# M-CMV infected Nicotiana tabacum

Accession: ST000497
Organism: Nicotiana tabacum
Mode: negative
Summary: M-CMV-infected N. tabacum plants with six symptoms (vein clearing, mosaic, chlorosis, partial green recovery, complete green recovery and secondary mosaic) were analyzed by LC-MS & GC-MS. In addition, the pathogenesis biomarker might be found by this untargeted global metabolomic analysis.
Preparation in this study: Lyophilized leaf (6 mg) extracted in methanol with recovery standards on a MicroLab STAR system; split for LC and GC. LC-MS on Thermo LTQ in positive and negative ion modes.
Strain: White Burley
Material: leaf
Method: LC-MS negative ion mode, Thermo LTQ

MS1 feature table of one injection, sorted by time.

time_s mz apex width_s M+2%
209 803.5 1.2e3 2 -
209 551.4 6.9e2 4 -
210 142.1 6.4e3 2 -
210 252.1 1.7e3 4 -
210 417.3 1.5e3 3 -
210 236.4 1.4e3 2 -
210 709.3 1.3e3 6 -
210 429.6 7.4e2 4 -
210 407.0 6.8e2 9 -
210 519.1 4.8e3 3 25
210 355.0 3.9e3 2 -
210 578.6 2.9e3 2 21
210 560.6 2.2e3 2 -
210 577.6 2.1e3 2 -
210 141.0 1.8e3 53 -
210 515.7 1.7e3 2 -
210 514.6 1.0e3 3 -
210 354.3 9.2e2 3 -
210 541.2 7.2e2 2 -
210 323.2 6.7e2 10 -
210 238.2 6.7e2 3 -
211 601.2 2.3e3 3 -
211 549.4 2.0e3 3 -
211 444.4 1.8e3 2 -
211 516.4 1.6e3 3 -
211 517.5 1.2e3 2 -
211 393.1 9.6e2 2 -
211 642.6 8.1e2 4 -
211 600.8 1.9e3 2 -
211 272.3 1.1e3 4 -
211 657.5 8.7e2 6 -
211 388.5 8.7e2 2 -
211 458.2 8.3e2 5 -
211 280.5 7.7e2 3 -
212 625.2 4.2e3 2 11
212 484.3 1.8e3 2 -
212 684.4 1.6e3 2 -
212 391.1 9.2e2 5 -
212 628.7 8.5e2 3 -
212 647.4 8.2e2 4 -
212 667.3 7.5e2 9 -
212 486.3 1.5e3 3 -
212 456.5 8.7e2 8 -
212 505.5 8.1e2 1 -
212 439.0 7.0e2 7 -
212 305.1 6.7e2 7 -
213 154.1 2.9e3 2 -
213 345.2 9.2e2 4 -
213 357.3 6.9e2 10 -
213 884.4 2.1e3 3 -
213 383.0 1.3e3 3 -
213 328.3 1.3e3 4 -
213 321.1 1.2e3 1 -
213 334.9 9.3e2 6 -
213 330.2 8.2e2 3 -
213 464.2 7.9e2 5 -
213 378.4 7.2e2 16 -
213 699.5 7.1e2 3 -
213 427.2 6.9e2 9 -
213 819.3 6.9e2 6 -
214 238.4 1.4e3 3 -
214 356.9 9.4e2 15 -
214 536.4 9.0e2 7 -
214 236.2 7.8e2 5 -
214 314.2 1.1e3 3 -
214 692.1 8.0e2 4 -
215 241.1 3.0e3 5 -
215 435.2 1.8e3 2 -
215 731.0 9.2e2 4 -
215 293.1 8.0e2 23 -
215 350.5 7.5e2 5 -
215 477.1 6.8e2 3 -
215 169.1 4.4e3 2 -
215 341.3 3.1e3 3 -
215 518.7 2.1e3 4 -
215 507.4 1.8e3 2 -
215 232.1 1.7e3 3 -
215 286.1 1.5e3 2 -
215 623.5 1.2e3 2 -
215 508.4 1.0e3 4 -
215 419.0 8.9e2 7 -
215 287.1 8.3e2 3 -
215 730.6 8.0e2 4 -
215 633.4 7.1e2 5 -
215 390.5 6.8e2 9 -
216 431.3 5.5e3 2 -
216 490.4 3.4e3 3 -
216 86.3 2.0e3 8 -
216 522.4 1.2e3 2 -
216 206.2 9.4e2 4 -
216 461.1 8.0e2 9 -
216 299.2 5.1e3 2 -
216 239.0 4.1e3 2 -
216 608.5 2.0e3 3 -
216 343.3 1.8e3 3 -
216 535.3 1.5e3 5 -
216 449.2 1.3e3 4 -
216 110.1 1.0e3 3 -
216 278.9 8.1e2 8 -
216 701.5 7.2e2 6 -
216 648.4 6.8e2 8 -
216 258.9 6.8e2 5 -
217 983.4 4.1e3 3 22
217 373.1 1.9e3 4 -
217 236.5 1.4e3 4 -
217 365.1 9.1e2 4 -
217 421.4 8.7e2 1 -
217 320.6 7.6e2 3 -
217 575.4 7.6e2 4 -
217 362.5 7.1e2 3 -
217 653.2 7.0e2 1 -
217 469.4 6.9e2 14 -
217 803.4 1.3e3 3 -
217 451.3 9.6e2 2 -
217 374.3 8.4e2 4 -
217 493.4 7.9e2 5 -
217 334.4 7.0e2 4 -
218 789.2 3.7e3 2 -
218 330.9 1.0e3 1 -
218 579.3 9.2e2 2 -
218 364.4 7.2e2 15 -
218 811.5 7.1e2 3 -
218 206.0 7.0e2 4 -
218 851.4 1.7e3 4 -
218 456.1 1.5e3 2 -
218 96.1 1.3e3 11 -
218 394.3 1.1e3 3 -
218 312.3 8.4e2 5 -
218 471.3 8.0e2 5 -
218 246.1 7.5e2 37 -
219 456.8 4.9e3 2 -
219 228.2 4.5e3 2 -
219 321.1 1.7e3 2 -
219 479.1 1.4e3 3 -
219 371.3 1.4e3 5 -
219 323.1 1.3e3 3 -
219 379.1 9.0e2 5 -
219 685.3 8.9e2 4 -
219 386.3 6.8e2 2 -
219 215.2 1.8e3 3 -
219 542.6 1.5e3 4 -
219 315.1 1.3e3 8 -
219 601.2 1.2e3 4 -
219 622.7 8.3e2 3 -
219 520.1 6.7e2 4 -
220 858.9 3.8e3 3 -
220 856.9 3.4e3 2 -
220 885.3 2.3e3 3 -
220 842.6 2.1e3 2 -
220 461.4 1.5e3 3 -
220 882.4 1.5e3 3 -
220 468.4 1.4e3 2 -
220 867.3 1.0e3 3 -
220 462.4 7.7e2 1 -
220 316.3 7.2e2 3 -
220 895.4 5.5e3 2 14
220 883.9 5.1e3 3 -
220 864.8 1.6e3 5 -
220 925.9 1.2e3 2 -
220 943.2 7.3e2 5 -
220 391.4 7.1e2 4 -
220 957.4 6.7e2 3 -
221 483.3 2.3e3 2 -
221 884.3 1.1e3 4 -
221 858.3 1.1e3 5 -
221 407.3 1.0e3 8 -
221 291.1 9.3e2 5 -
221 705.5 8.8e2 4 -
221 499.3 7.7e2 3 -
221 603.1 3.3e3 3 -
221 376.3 1.1e3 1 -
221 818.7 1.0e3 3 -
221 258.3 9.6e2 5 -
221 744.3 7.5e2 7 -
221 935.1 7.1e2 5 -
221 806.6 7.0e2 7 -
222 446.5 5.5e3 2 -
222 221.1 4.1e3 3 -
222 720.4 3.5e3 2 -
222 837.4 1.3e3 5 -
222 387.3 9.2e2 4 -
222 852.5 8.6e2 7 -
222 942.0 7.5e2 3 -
222 410.7 7.1e2 2 -
222 396.0 1.5e3 2 -
222 395.3 1.1e3 2 -
222 420.3 1.1e3 2 -
222 265.0 7.4e2 4 -
222 926.2 6.8e2 3 -
223 488.4 2.2e3 2 -
223 865.2 1.4e3 5 -
223 543.1 1.3e3 4 -
223 742.3 1.2e3 6 -
223 595.1 9.5e2 7 -
223 906.4 9.0e2 5 -
223 542.3 1.5e3 10 -
223 564.8 9.7e2 9 -
223 450.3 9.0e2 2 -
223 650.0 8.5e2 4 -
223 349.4 7.1e2 9 -
224 463.2 5.7e3 2 -
224 884.4 3.3e3 1 -
224 449.2 1.4e3 8 -
224 886.4 8.9e2 2 -
224 507.1 8.0e2 3 -
224 485.3 7.4e2 11 -
224 509.4 2.5e3 1 -
224 285.0 1.1e3 2 -
224 307.1 1.0e3 3 -
224 386.8 7.8e2 3 -
225 267.0 2.6e3 4 -
225 339.2 1.9e3 2 -
225 364.3 1.3e3 3 -
225 222.1 1.3e3 7 -
225 350.5 1.2e3 5 -
225 585.4 1.1e3 8 -
225 714.2 8.9e2 3 -
225 356.6 8.2e2 11 -
225 469.7 7.6e2 3 -
225 802.7 7.4e2 4 -
225 674.5 6.8e2 4 -
225 395.9 1.7e3 2 -
225 405.2 1.4e3 4 -
225 176.1 1.2e3 52 -
225 371.2 1.0e3 10 -
225 719.1 8.7e2 4 -
225 397.1 8.5e2 6 -
225 465.4 8.0e2 3 -
225 671.3 7.9e2 2 -
225 597.6 7.1e2 12 -
225 286.5 6.8e2 9 -
226 417.2 1.9e3 3 -
226 238.4 1.2e3 3 -
226 475.4 8.8e2 3 -
226 511.8 8.0e2 5 -
226 278.4 7.8e2 7 -
226 236.2 6.9e2 7 -
226 253.1 4.3e3 2 -
226 321.1 3.4e3 2 -
226 243.0 2.9e3 4 -
226 436.9 1.2e3 2 -
226 351.1 1.2e3 2 -
226 272.3 1.1e3 4 -
226 372.6 1.1e3 6 -
226 596.2 1.0e3 3 -
226 656.2 8.8e2 3 -
226 224.1 7.8e2 13 -
226 390.9 7.1e2 3 -
227 938.2 5.1e3 2 -
227 518.5 1.3e3 4 -
227 703.5 1.2e3 3 -
227 337.3 1.2e3 2 -
227 212.2 1.2e3 15 -
227 645.4 1.1e3 3 -
227 434.5 1.0e3 4 -
227 745.3 8.7e2 6 -
227 429.4 8.1e2 4 -
227 678.6 6.8e2 4 -
227 517.9 2.5e3 3 -
227 424.4 2.2e3 2 -
227 516.3 2.1e3 4 -
227 426.3 1.5e3 2 -
227 236.6 1.3e3 6 -
227 419.2 8.8e2 4 -
227 437.2 8.3e2 3 -
227 527.3 7.9e2 2 -
227 338.4 6.7e2 10 -
228 289.2 4.5e3 2 -
228 387.3 2.3e3 2 -
228 576.5 2.2e3 2 27
228 461.3 1.6e3 2 -
228 587.4 1.2e3 3 -
228 273.0 9.3e2 5 -
228 462.4 8.6e2 2 -
228 660.6 7.0e2 4 -
228 444.3 4.4e3 2 -
228 983.2 2.1e3 2 -
228 852.4 1.5e3 3 -
228 853.4 1.5e3 3 -
228 373.0 1.2e3 3 -
228 809.5 1.1e3 4 -
228 428.4 1.0e3 4 -
228 416.3 1.0e3 3 -
228 535.3 9.1e2 8 -
228 696.5 9.1e2 2 -
229 820.4 2.6e3 3 -
229 453.3 1.9e3 2 -
229 313.2 1.8e3 6 -
229 363.2 1.3e3 4 -
229 407.2 1.1e3 2 -
229 698.5 1.0e3 4 -
229 328.5 9.0e2 6 -
229 819.4 2.7e3 3 -
229 805.5 1.4e3 2 -
229 282.3 1.1e3 12 -
229 280.3 9.8e2 9 -
229 456.5 9.8e2 3 -
229 319.4 9.4e2 6 -
229 399.3 7.1e2 10 -
230 162.0 2.4e3 63 -
230 439.1 2.0e3 2 -
230 441.2 1.5e3 2 -
230 652.1 1.0e3 3 -
230 871.8 8.3e2 4 -
230 401.9 4.8e3 2 -
230 873.2 1.2e3 2 -
230 917.9 1.1e3 3 -
230 879.9 1.1e3 4 -
230 901.0 8.6e2 4 -
230 894.8 8.2e2 6 -
230 345.3 8.2e2 5 -
230 339.2 2.4e3 2 -
230 623.4 7.6e2 3 -
231 635.4 7.5e2 4 -
231 357.2 2.7e3 2 -
231 636.5 1.7e3 2 -
231 793.4 1.2e3 1 -
231 638.5 8.2e2 2 -
231 368.3 7.8e2 3 -
231 632.4 6.7e2 7 -
232 391.3 1.9e3 2 -
232 474.9 1.5e3 4 -
232 488.4 1.1e3 3 -
232 515.2 1.0e3 3 -
232 701.3 9.8e2 4 -
232 491.2 9.2e2 3 -
232 445.3 9.0e2 1 -
232 429.3 8.9e2 4 -
232 769.6 7.2e2 4 -
232 301.3 3.3e3 3 -
232 343.4 3.0e3 2 -
232 453.4 1.2e3 2 -
232 412.9 1.2e3 4 -
232 313.4 1.0e3 6 -
232 236.4 1.0e3 11 -
232 595.4 7.3e2 4 -
233 821.4 4.0e3 2 24
233 650.0 1.5e3 2 -
233 288.2 1.5e3 3 -
233 964.0 1.3e3 2 -
233 220.2 1.2e3 6 -
233 317.4 9.1e2 12 -
233 843.4 8.5e2 4 -
233 375.2 8.3e2 4 -
233 541.4 8.0e2 4 -
233 579.2 7.5e2 20 -
233 355.1 7.1e2 6 -
233 510.3 1.1e3 3 -
233 206.3 1.1e3 2 -
233 385.1 8.0e2 3 -
233 543.4 7.1e2 4 -
233 873.4 6.9e2 4 -
234 449.2 5.4e3 3 -
234 827.4 3.5e3 2 -
234 849.4 1.9e3 2 -
234 586.7 1.7e3 3 -
234 402.3 1.2e3 4 -
234 511.2 9.1e2 3 -
234 851.4 8.3e2 4 -
234 437.4 7.8e2 3 -
234 871.5 7.7e2 3 -
234 840.7 7.1e2 2 -
234 268.1 7.0e2 13 -
234 315.1 1.9e3 3 -
234 312.3 1.2e3 3 -
234 585.3 9.0e2 5 -
234 377.1 7.3e2 24 -
235 660.3 1.8e3 2 -
235 250.2 1.6e3 10 -
235 372.9 1.0e3 6 -
235 590.3 8.9e2 2 -
235 409.5 8.4e2 4 -
235 277.2 2.5e3 2 -
235 733.2 2.3e3 3 21
235 437.0 8.2e2 5 -
235 370.7 7.8e2 2 -
235 445.6 7.8e2 4 -
236 467.3 1.3e3 4 -
236 445.2 8.8e2 4 -
236 248.1 7.8e2 3 -
236 280.5 7.2e2 9 -
236 508.3 7.1e2 6 -
236 422.5 7.1e2 4 -
236 193.0 2.9e3 4 -
236 111.1 2.3e3 12 -
236 265.1 1.3e3 3 -
236 279.1 1.3e3 15 -
236 278.2 8.9e2 4 -
236 389.0 7.5e2 4 -
237 481.2 6.4e3 6 -
237 424.8 2.3e3 3 -
237 334.4 1.4e3 5 -
237 527.3 1.2e3 2 -
237 471.1 9.0e2 7 -
237 598.6 8.3e2 5 -
237 329.2 6.7e2 14 -
237 803.3 5.3e3 2 -
237 201.1 2.8e3 3 -
237 468.5 2.5e3 2 -
237 249.1 2.1e3 4 -
